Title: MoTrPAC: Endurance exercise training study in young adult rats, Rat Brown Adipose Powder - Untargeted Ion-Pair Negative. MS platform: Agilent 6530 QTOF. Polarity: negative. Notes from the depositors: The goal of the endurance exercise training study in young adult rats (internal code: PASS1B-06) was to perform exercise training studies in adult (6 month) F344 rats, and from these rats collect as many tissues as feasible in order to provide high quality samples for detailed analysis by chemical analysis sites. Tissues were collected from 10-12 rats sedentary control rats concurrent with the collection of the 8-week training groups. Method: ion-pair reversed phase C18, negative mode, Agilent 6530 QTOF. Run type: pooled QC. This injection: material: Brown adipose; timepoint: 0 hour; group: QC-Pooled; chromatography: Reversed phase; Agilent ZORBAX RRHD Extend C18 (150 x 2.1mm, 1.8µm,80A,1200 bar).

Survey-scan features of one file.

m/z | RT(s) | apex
865.117 | 554 | 6.1e4
210.029 | 554 | 5.7e4
1076.153 | 554 | 5.5e4
78.960 | 554 | 4.7e4
501.030 | 554 | 4.7e4
289.995 | 554 | 4.4e4
654.082 | 554 | 4.0e4
96.970 | 554 | 1.9e4
948.653 | 554 | 1.6e4
614.089 | 554 | 1.5e4
825.125 | 554 | 1.4e4
712.066 | 554 | 1.3e4
1159.687 | 554 | 1.2e4
443.046 | 555 | 1.9e4
1098.134 | 555 | 1.4e4
887.099 | 556 | 1.2e4
399.046 | 556 | 1.1e4
824.174 | 558 | 1.1e4
613.140 | 559 | 1.9e5
434.994 | 559 | 2.3e4
929.142 | 559 | 1.2e4
604.070 | 561 | 8.1e4
643.117 | 561 | 1.2e4
565.048 | 562 | 1.2e5
606.075 | 564 | 1.3e6
628.056 | 564 | 7.0e4
1172.129 | 564 | 1.8e4
730.092 | 567 | 4.1e4
821.122 | 567 | 2.1e4
662.102 | 567 | 1.9e4
993.114 | 567 | 1.4e4
386.034 | 568 | 1.5e5
714.118 | 569 | 2.7e4
588.075 | 572 | 4.5e4
483.014 | 573 | 2.4e4
540.054 | 574 | 1.5e4
467.090 | 574 | 1.1e4
618.085 | 575 | 1.8e4
146.966 | 575 | 1.1e4
302.996 | 578 | 7.3e4
585.075 | 579 | 1.5e5
558.064 | 579 | 1.4e5
566.123 | 579 | 3.1e4
607.057 | 579 | 1.2e4
696.107 | 580 | 8.4e4
718.089 | 580 | 1.3e4
665.068 | 581 | 2.0e4
442.017 | 582 | 8.9e4
702.096 | 582 | 1.8e4
678.096 | 583 | 2.6e4
61.989 | 583 | 1.6e4
402.995 | 584 | 4.6e4
381.985 | 585 | 8.3e4
639.016 | 585 | 1.6e4
599.994 | 585 | 1.2e4
195.992 | 586 | 1.3e5
392.992 | 586 | 8.3e4
124.008 | 586 | 6.9e4
152.002 | 586 | 3.6e4
414.974 | 586 | 1.9e4
587.169 | 586 | 1.1e4
742.068 | 587 | 1.1e5
939.066 | 587 | 2.5e4
840.036 | 588 | 6.5e4
938.002 | 589 | 2.9e4
96.961 | 590 | 1.5e4
678.098 | 593 | 3.0e4
338.989 | 594 | 4.5e4
523.990 | 594 | 3.0e4
788.000 | 594 | 1.5e4
572.081 | 595 | 8.8e4
766.019 | 595 | 8.6e4
1193.048 | 595 | 1.9e4
426.024 | 596 | 8.5e5
853.053 | 596 | 3.6e5
875.034 | 596 | 6.4e4
864.117 | 596 | 6.1e4
511.000 | 596 | 4.3e4
448.005 | 596 | 3.1e4
441.042 | 596 | 2.1e4
999.110 | 596 | 1.7e4
868.071 | 596 | 1.5e4
437.088 | 597 | 8.0e4
837.096 | 597 | 2.3e4
897.016 | 597 | 1.1e4
780.034 | 598 | 1.6e4
191.020 | 602 | 1.9e4
662.158 | 604 | 1.2e5
684.139 | 604 | 1.2e4
768.090 | 611 | 1.3e4
746.109 | 612 | 6.9e4
426.022 | 616 | 7.0e4
982.990 | 617 | 4.2e5
980.015 | 617 | 2.0e5
582.118 | 618 | 5.5e4
146.966 | 618 | 1.4e4
803.111 | 618 | 1.4e4
853.164 | 623 | 1.3e4
639.139 | 624 | 2.3e4
689.122 | 624 | 1.2e4
